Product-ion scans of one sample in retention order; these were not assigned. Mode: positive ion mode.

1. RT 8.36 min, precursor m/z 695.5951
59.063=4
301.139=20
313.274=11
341.304=11
413.267=63
579.534=100
580.537=45
614.574=12
691.422=12
691.555=23

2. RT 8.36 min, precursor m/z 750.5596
88.113=15
301.142=13
313.273=6
341.242=2
341.303=10
370.361=2
413.266=42
579.536=100
580.538=91
614.572=10
614.615=2
635.486=5
691.426=11
691.554=23
695.555=46
695.686=3
750.559=88

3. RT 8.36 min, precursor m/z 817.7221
184.072=30
185.076=3
264.268=14
413.265=5
579.534=14
580.537=17
614.574=2
614.621=7
691.551=5
695.554=11
750.556=34
794.687=100
817.712=94

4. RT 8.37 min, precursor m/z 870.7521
184.073=59
264.269=4
413.267=3
579.532=9
580.538=7
614.627=4
695.539=3
695.574=4
750.561=17
794.589=3
794.687=61
817.713=100

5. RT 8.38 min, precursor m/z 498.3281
87.047=3
149.096=2
151.072=2
163.110=5
165.091=42
173.133=5
175.108=2
175.121=3
177.092=6
191.108=7
201.124=3
203.144=3
205.122=6
219.137=5
233.153=2
275.207=3
303.243=5
347.237=3
401.353=4
429.235=14
429.254=5
429.297=3
429.331=2
429.373=100
498.333=20

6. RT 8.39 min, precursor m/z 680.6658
59.063=13
264.267=1
339.290=13
341.305=14
381.301=6
383.317=7
409.332=1
463.376=6
491.409=4
495.270=3
519.442=4
547.473=1
551.331=3
603.535=2
604.603=3
605.552=37
607.390=4
622.617=1
623.562=2
640.588=11
662.643=1
663.454=15
680.666=100

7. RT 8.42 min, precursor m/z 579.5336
301.140=100
579.535=63

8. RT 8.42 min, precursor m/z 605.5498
236.236=2
237.241=1
252.270=1
264.268=10
265.271=9
282.279=1
283.282=1
301.141=38
579.296=3
579.534=34
587.594=3
605.557=100

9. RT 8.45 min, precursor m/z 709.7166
88.113=13
604.604=5
630.616=4
670.612=6
685.542=7
686.562=14
706.588=16
706.685=100
709.720=45

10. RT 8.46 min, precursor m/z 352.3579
59.050=4
59.060=7
74.098=92
87.045=5
88.113=2
101.058=3
115.073=5
121.030=3
149.023=100
158.964=6
175.134=9
181.975=11
205.014=10
205.094=5
205.180=4
279.099=3
335.224=3
335.251=2
352.357=46

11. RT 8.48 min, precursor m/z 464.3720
74.098=17
88.111=2
132.140=5
149.022=100
150.029=2
167.034=8
279.162=9
366.250=2
384.328=5
391.282=37
410.233=4
410.266=11
410.313=3
410.409=3
464.371=11

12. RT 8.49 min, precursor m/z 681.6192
59.062=5
236.239=3
250.253=2
252.270=2
262.253=27
264.268=25
280.263=4
282.280=3
383.315=4
384.321=4
407.312=3
408.319=6
516.513=2
534.526=11
552.330=2
576.507=7
600.610=3
604.602=19
608.394=3
612.609=7
630.619=100
664.459=12

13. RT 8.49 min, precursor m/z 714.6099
262.253=12
264.267=12
282.280=2
369.352=14
382.308=2
383.314=8
384.320=9
391.283=2
407.304=3
407.326=4
408.319=10
496.275=3
534.521=8
552.339=4
576.509=11
600.602=4
604.536=2
604.603=20
608.394=8
612.596=4
612.622=4
630.614=100
664.454=19
681.495=3
681.582=43
681.628=11
681.671=19
714.600=12

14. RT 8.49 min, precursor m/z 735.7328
88.112=28
250.257=4
262.252=10
264.269=9
280.263=3
282.277=4
369.351=24
382.310=3
383.318=3
384.325=6
407.317=5
408.320=11
436.348=3
496.277=7
516.511=4
534.522=7
576.505=13
604.534=3
604.606=18
612.596=4
612.621=4
630.615=100
664.462=21
681.498=4
681.587=50
681.668=20
714.592=22
735.735=74

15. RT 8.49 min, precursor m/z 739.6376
59.063=17
262.250=2
264.268=1
369.351=7
370.355=4
379.291=1
384.320=2
407.315=2
408.312=1
534.521=2
576.509=3
600.605=1
604.591=3
604.616=1
608.397=2
612.612=3
630.615=32
648.635=3
664.458=5
681.588=11
681.664=4
714.611=6
735.541=2
735.573=5
735.608=1
735.632=2
735.731=27
739.632=100

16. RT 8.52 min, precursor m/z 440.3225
87.044=2
115.076=2
147.116=5
149.020=2
149.134=3
161.132=4
175.148=2
189.168=2
229.198=2
257.223=4
259.239=3
289.204=3
301.140=100
324.203=3
324.324=6
369.204=2
369.353=64

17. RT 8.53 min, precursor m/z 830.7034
184.073=22
335.219=6
369.352=23
631.562=11
645.629=4
663.582=3
666.604=4
698.610=17
703.563=96
830.700=100

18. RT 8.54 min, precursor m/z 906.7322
184.072=24
335.217=2
369.352=7
575.506=2
628.602=6
631.569=5
645.628=3
666.595=2
698.605=8
703.566=43
830.564=2
830.702=83
871.732=2
906.734=100

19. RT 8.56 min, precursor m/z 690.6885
59.063=4
264.266=4
265.261=3
266.284=2
282.281=4
284.298=2
300.290=3
339.291=11
340.356=3
369.338=17
413.266=6
593.551=9
606.616=55
624.629=68
628.601=22
632.612=3
632.660=2
633.581=77
650.646=35
651.591=2
655.562=2
668.653=100

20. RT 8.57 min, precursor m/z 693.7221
88.113=4
339.292=5
369.332=4
413.264=4
414.271=2
415.271=2
549.480=2
579.542=4
593.558=2
606.618=25
624.627=35
628.608=13
632.628=4
633.576=33
650.644=19
658.583=5
668.563=2
668.651=46
690.550=2
690.639=100
693.720=4

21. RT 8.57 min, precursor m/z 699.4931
301.143=3
339.296=3
369.344=17
370.354=18
413.269=7
414.275=6
579.535=15
588.602=3
593.548=4
601.518=15
606.618=31
624.629=37
628.607=10
632.629=4
633.584=40
650.647=19
658.593=9
668.572=4
668.654=51
676.606=3
690.635=100
690.702=14
693.575=6
693.605=3
693.652=10
693.703=6
693.736=8
699.498=75

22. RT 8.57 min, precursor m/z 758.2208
184.073=23
239.092=4
282.277=3
299.063=13
355.073=3
359.028=6
369.354=9
370.353=10
413.267=3
415.033=4
429.090=6
503.110=10
579.539=11
601.518=10
606.629=12
624.629=12
628.590=3
633.581=17
650.647=8
658.585=3
668.654=18
690.642=35
693.625=3
693.721=6
699.494=59
699.613=13
741.530=4
758.224=100

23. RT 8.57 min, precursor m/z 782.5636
167.057=3
184.073=31
239.092=4
299.062=19
355.074=4
359.031=7
369.350=3
370.364=3
415.048=4
429.090=9
503.115=11
579.540=5
601.514=4
606.621=9
624.627=5
628.626=2
633.578=8
650.649=5
668.648=6
668.677=3
690.643=17
699.497=23
699.589=2
722.597=2
741.535=3
758.224=100
758.569=80
782.573=61

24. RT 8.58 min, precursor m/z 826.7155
184.072=32
264.267=4
299.063=12
355.071=4
359.033=5
369.343=4
429.094=6
467.404=4
503.113=8
606.618=7
624.632=6
633.584=7
646.649=9
650.641=5
658.586=4
668.663=10
690.626=11
690.658=9
699.479=8
699.513=13
699.554=4
699.630=5
758.222=96
758.573=76
782.573=100
782.650=7
782.700=7
808.700=14

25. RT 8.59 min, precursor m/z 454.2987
59.051=2
87.047=11
88.111=5
101.060=25
153.122=3
158.013=5
159.012=8
159.064=7
173.126=7
175.138=5
177.033=4
177.046=5
178.045=5
195.028=6
261.114=20
261.146=9
301.134=3
413.267=100

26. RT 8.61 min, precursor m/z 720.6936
59.063=2
369.351=2
579.538=100
618.622=3
644.631=4
658.615=16
662.545=9
672.631=16
684.633=28
694.541=17
694.686=84
720.696=11

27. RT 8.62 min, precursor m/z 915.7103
184.073=19
579.535=7
658.619=4
672.627=2
684.628=3
694.691=9
740.642=10
760.586=22
843.734=68
915.710=100

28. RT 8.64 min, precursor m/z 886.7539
250.251=3
264.269=21
282.279=4
369.354=8
370.353=13
573.496=2
588.612=3
597.490=3
600.613=8
618.620=100
723.500=3
723.526=4
723.605=5
723.732=50
851.704=39
886.742=45

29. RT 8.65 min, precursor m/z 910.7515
851.713=2
872.747=2
875.711=21
886.729=2
907.715=100

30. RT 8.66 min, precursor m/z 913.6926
595.464=2
597.485=2
598.492=3
875.707=32
878.729=28
907.706=66
910.724=100

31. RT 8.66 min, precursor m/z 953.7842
598.495=2
875.716=10
878.734=27
907.715=17
910.718=37
913.708=100
953.781=59

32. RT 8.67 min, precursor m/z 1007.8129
875.704=5
878.734=14
907.714=12
910.724=21
913.708=53
953.768=100

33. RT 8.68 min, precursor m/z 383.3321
149.022=100
301.142=26
309.130=2
309.184=2
309.229=6
383.331=48

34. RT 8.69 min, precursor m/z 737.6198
59.063=9
333.202=11
369.353=5
642.636=4
701.552=100
737.620=70

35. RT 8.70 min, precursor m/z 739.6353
59.062=13
333.204=4
369.350=2
579.535=2
642.632=2
701.552=69
737.553=4
737.618=73
737.742=2
739.633=100

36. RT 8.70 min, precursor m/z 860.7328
701.547=48
737.616=59
739.636=100
825.699=29
860.740=22

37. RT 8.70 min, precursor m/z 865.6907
259.211=2
333.207=2
545.455=2
547.479=4
549.501=3
569.461=2
571.460=2
597.492=4
701.547=36
737.615=46
737.747=2
739.633=81
807.674=2
825.697=48
860.656=7
860.728=30
865.693=100

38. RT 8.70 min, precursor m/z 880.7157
184.072=13
551.500=2
589.484=3
701.552=11
737.615=12
739.637=27
825.693=16
845.728=2
860.725=9
865.531=1
865.690=73
880.718=100

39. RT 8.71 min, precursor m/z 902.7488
184.073=12
551.500=2
575.499=5
589.484=5
605.477=6
629.472=14
701.553=4
737.616=6
739.632=12
825.695=8
845.725=2
860.726=5
865.691=41
880.720=100
885.718=2
902.747=48

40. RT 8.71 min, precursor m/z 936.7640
184.072=2
293.210=5
551.504=2
575.504=11
589.485=4
597.484=2
599.500=6
601.525=3
603.454=4
605.477=11
621.483=3
629.483=22
631.492=3
658.614=8
701.553=4
737.621=6
739.635=13
825.707=4
843.630=4
860.738=4
865.695=41
867.705=4
880.715=100
885.714=5
901.725=33
902.663=6
902.732=84

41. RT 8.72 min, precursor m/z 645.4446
59.067=1
147.117=1
175.131=2
175.141=2
203.129=1
233.174=2
262.265=2
263.262=3
264.263=1
270.143=1
294.206=3
309.228=6
327.140=1
337.179=1
337.224=16
337.244=1
337.259=2
337.289=1
354.136=1
354.159=1
354.232=2
354.249=9
354.289=2
354.371=2
367.254=1
369.358=2
439.271=1
645.441=100

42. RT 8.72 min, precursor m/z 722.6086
147.117=2
161.132=3
243.210=2
369.352=100
370.357=9
371.359=6
645.442=22
645.567=6
663.570=4
681.591=2
698.609=34
705.497=4
722.606=9

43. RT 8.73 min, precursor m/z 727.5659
243.216=3
287.270=2
359.217=6
369.352=100
370.355=10
371.355=4
645.449=22
645.547=3
645.574=2
663.568=6
681.580=3
698.612=29
705.498=8
722.499=17
722.536=11
722.600=2
722.638=8
722.733=2
727.562=93

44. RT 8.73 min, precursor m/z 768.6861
88.112=6
359.216=10
369.352=40
370.352=2
645.440=10
645.570=2
663.594=3
698.612=17
705.497=5
705.531=3
722.501=15
722.559=2
722.618=5
727.565=100
727.650=4
768.685=31

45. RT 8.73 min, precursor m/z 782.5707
184.072=15
359.222=7
369.353=30
370.357=3
371.352=2
509.422=3
579.550=2
599.503=3
645.447=12
645.572=3
663.571=4
698.611=17
705.480=2
705.503=4
722.459=4
722.491=8
722.537=4
722.582=2
722.613=5
722.711=2
727.562=100
727.649=4
768.530=3
768.569=3
768.600=5
768.682=48
782.562=72

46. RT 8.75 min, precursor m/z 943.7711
856.719=2
891.705=61
941.725=100

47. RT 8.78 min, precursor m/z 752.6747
88.113=7
293.211=6
311.225=4
369.352=40
383.319=6
409.332=8
437.363=2
549.486=11
577.514=10
581.546=14
679.566=4
682.598=31
687.553=100
696.533=2
696.594=9
696.696=13
752.670=23

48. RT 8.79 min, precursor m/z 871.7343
184.073=4
293.210=4
369.349=34
383.317=7
409.333=9
521.464=6
549.487=19
577.525=16
577.555=3
581.526=3
581.550=9
589.485=4
633.638=5
682.601=35
682.672=4
687.559=100
687.637=4
687.673=3
696.597=7
696.690=10
696.715=7
752.571=70
752.667=64
752.761=15
784.583=4
853.736=4
854.738=5
871.736=35

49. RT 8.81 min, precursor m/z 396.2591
88.112=8
101.057=10
115.074=3
118.121=8
121.034=3
149.023=100
159.068=4
175.133=3
196.144=3
205.081=5
205.092=7
209.082=5
217.138=7
222.111=3
238.156=5
238.180=4
251.183=10
251.201=3
289.940=6
313.156=21
313.187=3
313.247=5
313.272=3
313.286=6
351.249=6
379.193=4
379.249=3
396.261=33

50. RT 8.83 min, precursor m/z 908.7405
595.470=2
597.484=3
672.627=100
877.734=75
908.744=36

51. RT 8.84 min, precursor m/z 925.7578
877.728=16
912.745=14
917.722=100
925.756=30

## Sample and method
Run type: pooled QC
Method: QTOF positive mode
Title: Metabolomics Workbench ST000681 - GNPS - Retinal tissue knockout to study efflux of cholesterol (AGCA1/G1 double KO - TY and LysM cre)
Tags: Metabolomics Workbench, ST000681, MS analysis
MassIVE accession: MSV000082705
